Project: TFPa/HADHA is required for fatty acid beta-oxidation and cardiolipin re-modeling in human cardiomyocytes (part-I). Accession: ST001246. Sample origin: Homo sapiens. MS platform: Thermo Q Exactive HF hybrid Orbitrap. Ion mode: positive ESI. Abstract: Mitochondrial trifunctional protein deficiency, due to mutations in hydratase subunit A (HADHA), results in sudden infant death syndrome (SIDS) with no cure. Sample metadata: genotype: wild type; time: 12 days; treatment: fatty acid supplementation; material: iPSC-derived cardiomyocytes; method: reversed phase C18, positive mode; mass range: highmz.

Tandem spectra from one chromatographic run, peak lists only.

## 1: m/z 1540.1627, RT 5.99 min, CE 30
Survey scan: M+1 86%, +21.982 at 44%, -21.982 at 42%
mass;norm. int.
184.0734;999
788.6194;186
86.0964;110
146.9815;79
125.0003;61
811.5945;56
812.5988;43
304.2277;29
304.1878;22

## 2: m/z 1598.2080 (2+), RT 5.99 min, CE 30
mass;norm. int.
810.5983;999
146.9818;781
627.5322;631
751.5259;439
1598.2074;384
86.0965;332
605.5495;203
184.0733;131
198.0894;70
304.2007;56
802.6284;43
95.0856;42
90.0629;27
71.0731;21
81.0700;20
467.2527;20

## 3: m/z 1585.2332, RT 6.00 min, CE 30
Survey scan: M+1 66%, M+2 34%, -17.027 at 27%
mass;norm. int.
184.0734;999
86.0965;153
146.9818;91
789.6186;80
788.6143;68
185.0768;64
124.9998;59
1585.2297;57
797.6350;49
810.5949;49
796.6306;43
811.6001;29

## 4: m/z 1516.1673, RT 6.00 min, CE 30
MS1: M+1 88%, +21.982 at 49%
mass;norm. int.
184.0734;999
788.6168;223
86.0965;78
125.0001;34

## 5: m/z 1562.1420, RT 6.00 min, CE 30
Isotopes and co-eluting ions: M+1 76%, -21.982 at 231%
mass;norm. int.
810.5980;999
146.9819;588
184.0736;353
86.0964;268
751.5237;249
627.5331;245
605.5488;110
811.5973;88
304.2297;64
304.1894;63
1562.1588;52
71.0731;43
90.0630;42
712.8926;35
951.9146;31
135.0687;30
713.0209;29
185.0728;29
650.5888;28
127.5983;28
751.3881;27
299.7523;27
159.0270;26
203.9355;25
400.2511;24

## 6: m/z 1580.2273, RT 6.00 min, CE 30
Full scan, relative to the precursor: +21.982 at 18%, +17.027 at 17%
mass;norm. int.
184.0734;999
185.0771;202
86.0965;147
186.0777;95
1580.2334;71
146.9816;66
125.0000;65
790.6250;64
789.6149;62
810.6010;49
791.6245;49
627.5361;39
788.6104;23

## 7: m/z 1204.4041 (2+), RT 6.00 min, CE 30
mass;norm. int.
810.5980;999
146.9818;906
627.5325;432
811.6010;393
751.5244;370
86.0965;355
628.5358;186
605.5513;184
752.5241;140
1599.2123;85
606.5488;73
1598.1963;66
184.0740;61
198.0887;48
812.6014;45
71.0729;42
304.2050;41
95.0854;38
81.0696;35
83.0853;35
85.1010;33
90.0624;32

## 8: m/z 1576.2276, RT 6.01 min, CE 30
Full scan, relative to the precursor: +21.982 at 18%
mass;norm. int.
184.0732;999
788.6160;151
86.0964;118
124.9998;60
1576.2225;53

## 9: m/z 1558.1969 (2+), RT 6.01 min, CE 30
mass;norm. int.
184.0735;999
788.6114;170
304.2011;127
810.5908;54
710.8274;45
86.0966;43
2712.6948;39
1558.1870;35
889.0915;34
146.9820;32
179.6470;30
345.3502;30
185.7540;29
90.9536;28

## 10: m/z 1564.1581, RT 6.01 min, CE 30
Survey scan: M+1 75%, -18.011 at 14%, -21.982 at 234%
mass;norm. int.
810.5980;999
146.9817;795
184.0738;528
811.5944;370
86.0965;336
627.5291;204
812.6045;185
751.5214;185
304.1953;179
605.5553;86
712.7964;75
752.5244;61
964.5354;49
724.1532;47
1147.4462;45
111.1162;44
218.1732;44
134.8338;44
322.5876;44
135.6001;39
96.3646;38
88.6986;38

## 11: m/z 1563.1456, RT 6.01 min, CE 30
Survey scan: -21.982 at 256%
mass;norm. int.
146.9822;999
810.5964;983
811.5989;960
184.0732;789
86.0963;541
627.5318;352
304.2027;350
628.5318;279
751.5224;258
752.5167;214
605.5522;129
736.2232;81
71.0857;76
713.0715;76
1245.4358;73
126.2445;63
577.5791;63
647.9454;63
203.9324;62
382.3539;61
87.3305;53

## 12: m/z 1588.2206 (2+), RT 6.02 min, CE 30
mass;norm. int.
184.0735;999
86.0965;601
504.3444;542
198.0890;362
810.5897;293
506.3600;235
146.9819;207
505.3494;135
304.2205;130
1193.8870;128
811.5923;118
185.0772;109
627.5325;64
751.5187;63
124.9994;60
104.1071;57
712.8361;57
507.3615;53
71.0730;52
1194.4038;51
163.0159;48
605.5544;47
304.1853;41
606.5566;35
186.0765;35
95.0858;34
80.2167;32
76.7836;31

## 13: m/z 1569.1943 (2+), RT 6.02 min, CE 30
mass;norm. int.
184.0735;999
810.5923;263
86.0965;157
146.9822;153
788.6133;148
811.5969;138
304.2181;134
627.5306;113
789.6128;101
751.5147;52
752.5254;49
1299.7771;43
124.9994;42
185.0773;36
3116.0471;32
273.7759;27
242.6834;27
156.7455;27
192.4153;26
85.7656;25
83.7281;24
77.6387;22

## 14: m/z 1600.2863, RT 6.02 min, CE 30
mass;norm. int.
184.0734;999
86.0965;206
146.9818;205
811.5983;186
810.5986;116
812.6000;96
628.5349;60
124.9999;59
185.0770;58
627.5320;50
788.6149;46
752.5233;45
789.6217;41
606.5538;35
751.5240;32
198.0889;31
605.5518;27
629.5374;25
104.1070;24
71.0729;23
753.5352;22

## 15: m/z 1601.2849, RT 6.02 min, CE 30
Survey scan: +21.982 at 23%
mass;norm. int.
184.0734;999
86.0964;181
146.9817;137
185.0768;100
811.5996;94
812.6014;79
125.0002;57
810.5959;55
789.6236;44
628.5380;40
304.2095;38
198.0891;29
753.5280;29
629.5372;28
752.5207;27
71.0730;26
788.6116;25
813.6224;25
751.5226;20

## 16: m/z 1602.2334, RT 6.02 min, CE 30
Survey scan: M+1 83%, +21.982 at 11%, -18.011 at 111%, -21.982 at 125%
mass;norm. int.
184.0734;999
86.0965;130
814.6327;73
788.6148;69
1602.2354;65
125.0000;56
185.0769;37
146.9818;33
198.0893;22

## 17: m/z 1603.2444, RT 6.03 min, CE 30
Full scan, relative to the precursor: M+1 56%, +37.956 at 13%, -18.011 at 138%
mass;norm. int.
184.0734;999
86.0964;114
1603.2426;70
185.0770;68
788.6199;60
124.9998;56
789.6202;50
814.6346;45
815.6301;44
146.9820;28
198.0892;21

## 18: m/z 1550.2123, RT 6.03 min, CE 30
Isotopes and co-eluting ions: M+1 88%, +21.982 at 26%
mass;norm. int.
184.0734;999
86.0964;122
788.6180;79
762.6047;63
1550.2183;60
125.0001;52
304.2089;38

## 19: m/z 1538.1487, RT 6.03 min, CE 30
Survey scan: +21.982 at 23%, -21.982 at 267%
mass;norm. int.
810.5972;999
146.9819;555
627.5331;304
751.5223;286
86.0965;189
605.5475;164
184.0734;147
304.1978;137
713.2314;63
245.9151;37
70.2199;36
1272.6715;36
170.3950;31
129.1985;29
71.0855;28

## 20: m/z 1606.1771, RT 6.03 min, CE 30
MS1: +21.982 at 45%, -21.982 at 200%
mass;norm. int.
810.5994;999
184.0734;821
146.9819;720
627.5330;386
86.0965;337
751.5243;337
605.5494;152
304.2312;111
304.1891;96
788.6085;54
713.2888;51
95.0850;43
185.0771;34
390.0785;34
1563.6952;33
223.3690;33
744.4291;31
336.7681;30
163.4765;30
528.5081;30
108.4731;28

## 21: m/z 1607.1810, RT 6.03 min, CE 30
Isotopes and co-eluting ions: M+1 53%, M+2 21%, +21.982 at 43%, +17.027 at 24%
mass;norm. int.
184.0734;999
810.5980;798
146.9818;786
811.6008;752
86.0965;348
627.5302;276
628.5352;201
751.5223;186
752.5208;167
605.5527;117
789.6181;61
95.0855;57
606.5522;55
788.6133;55
304.1917;52
71.0730;50
304.2258;44
185.0764;41
125.0002;37
97.1012;37
349.4083;32
1607.1937;32
202.8897;31
81.0702;31
257.4878;30
294.7364;30
710.9258;29
718.1841;28

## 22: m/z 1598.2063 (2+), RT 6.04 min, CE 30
mass;norm. int.
810.5977;999
146.9817;612
627.5321;459
1598.2058;452
751.5244;330
86.0964;254
605.5503;184
184.0730;56
198.0892;45
802.6295;42
71.0723;34
304.2168;29
95.0846;29
467.2545;25
90.0617;22
81.0691;22
97.1005;22

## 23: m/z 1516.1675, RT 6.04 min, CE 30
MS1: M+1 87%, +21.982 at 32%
mass;norm. int.
184.0733;999
788.6165;226
86.0964;71
124.9999;46
304.1988;21

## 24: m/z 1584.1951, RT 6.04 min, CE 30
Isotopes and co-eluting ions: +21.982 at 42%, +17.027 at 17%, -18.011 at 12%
mass;norm. int.
184.0734;999
788.6161;257
86.0965;89
125.0001;40
796.6262;33

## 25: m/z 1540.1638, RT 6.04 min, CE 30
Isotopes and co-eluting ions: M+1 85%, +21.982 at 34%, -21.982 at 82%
mass;norm. int.
184.0734;999
788.6161;242
86.0966;96
146.9815;74
811.5961;71
810.6013;70
304.2046;63
812.5964;56
629.5436;47

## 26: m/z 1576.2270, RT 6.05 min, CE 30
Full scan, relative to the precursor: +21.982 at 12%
mass;norm. int.
184.0733;999
86.0964;145
788.6164;120
124.9998;79
1576.2228;36

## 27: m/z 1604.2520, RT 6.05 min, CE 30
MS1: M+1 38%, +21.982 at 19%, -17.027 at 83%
mass;norm. int.
184.0733;999
86.0965;139
1604.2346;123
185.0771;108
789.6212;79
815.6352;69
125.0000;53
788.6130;44
790.6230;43
146.9816;43
816.6420;42
814.6340;38
810.5922;29
198.0890;25
186.0781;23
104.1068;22
304.2052;22

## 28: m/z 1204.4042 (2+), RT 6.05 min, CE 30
mass;norm. int.
810.5974;999
146.9818;913
627.5317;459
811.6013;446
751.5245;365
86.0964;317
605.5486;164
752.5192;142
628.5325;130
1599.2009;106
304.2115;85
1598.1876;67
606.5521;61
184.0731;53
71.0728;52
713.0522;46
95.0854;28
198.0889;27
812.5953;25
90.0632;22
71.0855;22

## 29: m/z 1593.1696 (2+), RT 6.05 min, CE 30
mass;norm. int.
655.5671;999
656.5676;849
184.0736;581
810.5961;274
86.0964;76
304.2297;76
304.1919;74
146.9813;68
796.5793;60
797.5824;51
81.0696;51
811.5957;48
85.1011;48
83.0854;46
412.1955;41
865.7817;37
198.2043;35
179.1962;33
250.0189;33

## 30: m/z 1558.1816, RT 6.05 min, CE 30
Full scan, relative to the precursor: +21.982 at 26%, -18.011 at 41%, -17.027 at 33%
mass;norm. int.
184.0734;999
788.6168;203
789.6209;197
86.0965;78
185.0765;53
124.9997;29
304.2267;24

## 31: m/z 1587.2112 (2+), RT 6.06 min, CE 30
mass;norm. int.
184.0734;999
185.0769;146
789.6191;143
790.6179;133
86.0965;120
1587.1932;106
788.6129;75
304.1895;44
504.3458;29
304.2306;29
810.5829;23
791.6185;22
198.0895;21

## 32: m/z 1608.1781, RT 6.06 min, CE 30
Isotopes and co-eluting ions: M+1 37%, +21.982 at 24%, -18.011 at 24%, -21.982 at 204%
mass;norm. int.
811.6009;999
184.0733;914
146.9817;810
810.6000;699
812.6068;598
86.0965;323
628.5323;290
752.5267;289
627.5320;184
751.5247;166
753.5286;157
606.5553;141
304.1946;138
304.2343;81
605.5524;67
185.0770;66
629.5374;64
920.1213;59
713.1745;56
725.7804;43
564.5085;41
396.2302;40
204.7772;39
303.6307;38
88.3184;35
140.1343;34
179.6534;32

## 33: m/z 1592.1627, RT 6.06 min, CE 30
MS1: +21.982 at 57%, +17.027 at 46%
mass;norm. int.
655.5665;999
184.0731;367
86.0965;68
95.0857;65
146.9819;62
81.0699;59
71.0857;54
119.0856;35
91.0543;32
304.2279;31
304.1913;29
358.3123;29
796.6031;29
655.6935;26
72.8379;26
83.0855;26
123.1174;23
93.0702;21
655.6685;21
109.1013;21

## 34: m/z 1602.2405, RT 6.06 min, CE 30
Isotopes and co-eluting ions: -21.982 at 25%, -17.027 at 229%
mass;norm. int.
184.0734;999
86.0965;128
788.6174;121
814.6390;105
1602.2216;93
124.9999;57
810.5997;52
146.9817;45
627.5305;23
751.5272;20

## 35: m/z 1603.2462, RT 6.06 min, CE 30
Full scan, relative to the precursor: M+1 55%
mass;norm. int.
184.0734;999
86.0965;126
1603.2357;93
788.6170;66
789.6224;62
815.6396;61
125.0000;60
814.6321;57
185.0769;54
146.9818;43
811.5989;27
810.5990;27
627.5323;22

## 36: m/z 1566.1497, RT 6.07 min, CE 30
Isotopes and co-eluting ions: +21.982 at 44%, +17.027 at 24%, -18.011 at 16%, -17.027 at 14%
mass;norm. int.
655.5654;999
629.5500;588
184.0734;211
341.3059;183
95.0853;114
81.0697;83
304.1895;68
79.0541;66
304.2301;51
93.0697;44
109.1012;39
91.0541;36
71.0856;31
133.1006;30
712.9717;30
107.0849;29
97.1009;27
85.1012;25
119.0855;24
121.1010;24
83.0855;24
123.1166;23
86.0959;23
72.8377;21

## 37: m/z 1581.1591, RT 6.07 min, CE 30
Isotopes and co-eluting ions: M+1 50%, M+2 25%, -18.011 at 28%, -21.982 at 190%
mass;norm. int.
146.9817;999
184.0733;889
810.5963;834
811.6024;807
86.0964;479
627.5338;341
751.5186;305
628.5312;250
752.5330;235
605.5462;160
304.1965;80
304.2308;66
606.5519;64
185.0777;56
95.0855;55
1266.1951;51
125.0003;45
181.2686;39
89.3522;39
83.0856;38
70.5402;38
812.5655;37
186.0774;37
798.6940;37
185.0267;36
108.2455;36
118.2983;33

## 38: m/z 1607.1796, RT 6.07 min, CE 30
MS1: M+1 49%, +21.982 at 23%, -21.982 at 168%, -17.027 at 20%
mass;norm. int.
811.6010;999
810.5980;988
146.9818;807
184.0733;539
86.0965;372
627.5339;290
751.5209;259
628.5363;222
752.5212;206
606.5560;133
304.2186;132
605.5504;122
81.0700;55
836.5988;43
71.0733;43
789.6182;37
713.2752;33
95.0857;31
788.6124;30
90.1749;29
814.5468;29
837.6138;28
643.9541;26
166.5835;26
937.6440;25
136.6075;24
109.1020;23
74.3734;22

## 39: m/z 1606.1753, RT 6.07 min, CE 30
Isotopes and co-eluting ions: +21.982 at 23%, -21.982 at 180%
mass;norm. int.
810.5989;999
146.9818;509
184.0733;276
627.5326;273
751.5248;246
86.0965;229
605.5514;129
836.6094;70
814.5290;49
90.0629;34
810.7721;32
304.1873;27
95.0856;26
304.2277;23
467.2509;22
81.0697;22

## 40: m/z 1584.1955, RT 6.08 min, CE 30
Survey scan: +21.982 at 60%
mass;norm. int.
184.0734;999
788.6168;243
86.0965;93
125.0001;46
814.5317;36
304.2006;34

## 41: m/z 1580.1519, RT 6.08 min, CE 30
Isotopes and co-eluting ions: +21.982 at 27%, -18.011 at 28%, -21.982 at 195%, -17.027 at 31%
mass;norm. int.
810.5981;999
184.0733;675
146.9818;584
627.5309;351
86.0964;338
751.5233;266
605.5487;132
185.0764;101
304.1923;61
789.6192;35
95.0849;32
186.0771;32
593.7759;31
1469.2716;30
1408.3849;30
125.0004;29
1143.9460;28
430.2401;27
207.4655;26
115.1989;26
199.8252;25
247.9749;23
157.4112;22

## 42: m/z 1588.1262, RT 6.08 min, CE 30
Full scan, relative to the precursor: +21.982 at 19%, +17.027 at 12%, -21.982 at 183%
mass;norm. int.
184.0734;999
818.5681;603
792.5517;509
677.5472;401
164.0083;400
651.5314;287
120.9665;272
629.5465;269
304.2044;245
655.5620;75
146.9813;74
86.0967;65
775.5216;65
341.3044;62
749.4984;49
713.4095;48
81.0701;46
778.2025;41
713.2860;40
465.6519;39
268.0640;36
185.0765;35
192.9685;35
74.3364;33
74.0562;32
767.2491;32

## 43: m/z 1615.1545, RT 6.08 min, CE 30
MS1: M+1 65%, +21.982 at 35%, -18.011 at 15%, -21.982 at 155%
mass;norm. int.
818.5674;999
164.0085;729
120.9660;614
819.5693;601
184.0737;548
678.5518;525
677.5471;514
304.2068;508
655.5659;426
146.9821;391
656.5692;239
86.0965;199
775.5103;152
1391.1051;111
93.9352;110
87.8566;109
71.0855;105
104.4975;104
145.7409;92
80.3252;89

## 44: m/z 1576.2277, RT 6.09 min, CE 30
mass;norm. int.
184.0734;999
788.6155;229
86.0965;95
1576.2214;90
124.9999;52

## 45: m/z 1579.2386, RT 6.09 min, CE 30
mass;norm. int.
184.0733;999
86.0965;133
185.0771;122
304.2284;75
712.6126;56
304.1890;55
790.6210;52
789.6177;51
146.9812;37
124.9998;35
930.7689;35
456.4228;33
801.5818;30
186.0787;29
86.1282;28
313.3759;26
76.4319;24
70.1419;24
299.1858;23

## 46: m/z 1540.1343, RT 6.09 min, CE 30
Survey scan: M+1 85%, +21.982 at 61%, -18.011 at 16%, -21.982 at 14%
mass;norm. int.
629.5504;999
341.3056;371
184.0733;270
304.2218;133
95.0858;58
81.0701;49
120.9662;44
205.1939;39
304.1882;39
1139.9349;37
121.1019;36
818.5693;35
107.4912;35
801.8312;35
71.0856;32

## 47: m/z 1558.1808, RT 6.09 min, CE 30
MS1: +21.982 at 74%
mass;norm. int.
184.0734;999
788.6135;204
304.2194;101
86.0965;86
124.9997;33
840.5574;20

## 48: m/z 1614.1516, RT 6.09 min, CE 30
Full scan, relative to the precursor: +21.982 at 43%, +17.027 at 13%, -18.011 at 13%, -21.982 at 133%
mass;norm. int.
818.5657;999
655.5702;625
184.0728;521
677.5439;419
120.9662;312
775.5236;296
304.1930;219
164.0093;178
304.2301;157
713.2545;140
629.5486;121
1225.2751;82
153.1543;81
295.4749;75
624.3792;75
95.4344;72
81.0701;68
98.4266;67

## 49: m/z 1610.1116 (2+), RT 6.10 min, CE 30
mass;norm. int.
184.0732;999
840.5513;524
814.5124;373
304.2116;181
2432.6875;43
86.0965;43
710.8892;42
164.0076;41
146.9819;35
129.0166;34
409.7528;33
792.5527;33
741.6868;32

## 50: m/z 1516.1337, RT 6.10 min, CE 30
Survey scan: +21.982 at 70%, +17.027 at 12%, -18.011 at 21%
mass;norm. int.
655.5659;999
579.5334;689
184.0734;225
304.2270;140
712.1230;76
71.0854;67
655.4516;60
95.0854;56
81.0698;53
83.0854;51
109.1013;49
382.4567;42
512.8320;39
394.3240;39
652.8934;38
118.7059;38
273.7666;37
73.8572;37

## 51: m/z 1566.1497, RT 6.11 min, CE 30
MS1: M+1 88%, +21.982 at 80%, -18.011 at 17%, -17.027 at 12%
mass;norm. int.
655.5639;999
629.5537;544
341.3054;268
184.0744;262
304.2322;227
304.1892;108
710.8701;108
401.1095;74
95.0854;73
959.1082;67
87.1224;67
93.6502;66
414.1746;66
788.7565;65
133.1002;64
85.8815;59
81.0703;59
200.9975;57
125.8587;53
77.1116;50
